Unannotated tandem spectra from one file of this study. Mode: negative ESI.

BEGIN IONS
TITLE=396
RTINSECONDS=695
466.0000 50
678.6000 50
752.4000 50
768.8000 100
779.0000 50
779.4000 50
781.6000 50
782.8000 100
799.6000 100
898.6000 100
END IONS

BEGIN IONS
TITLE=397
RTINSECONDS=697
459.4000 33
511.6000 33
541.2000 33
602.2000 67
622.0000 33
634.6000 33
750.6000 67
803.0000 67
804.4000 67
899.2000 100
END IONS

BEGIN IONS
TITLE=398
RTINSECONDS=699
501.4000 100
591.8000 50
621.8000 50
680.8000 50
771.0000 100
798.6000 100
799.4000 50
799.6000 50
804.0000 100
877.2000 100
END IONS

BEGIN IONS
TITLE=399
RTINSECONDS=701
538.8000 50
542.8000 50
592.8000 50
595.0000 50
597.8000 50
619.4000 50
625.8000 50
681.6000 50
801.2000 100
898.4000 100
END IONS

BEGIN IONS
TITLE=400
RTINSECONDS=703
824.6000 36
828.8000 36
830.4000 45
854.6000 36
856.7294 100
857.4000 36
857.7143 36
872.2000 45
914.6000 36
932.4000 45
END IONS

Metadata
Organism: Homo sapiens
Instrument: ABI Sciex 4000 QTrap
Sample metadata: method: direct infusion, QTrap 4000, MPIS; strain: MM.1S; time: 24 hours; dose: 50 uM; setting: in vitro culture; treatment: BMS309403 (FABP4 inhibitor); material: cultured cells
Dataset: MM.1S Myeloma tumor cells and tumors made by subcutaneously injecting 1M Luc+/GFP+ MM.1S cells treated with 50 μM BMS309403 and Vehicle (PBS with a matched concentration of 5% DMSO)
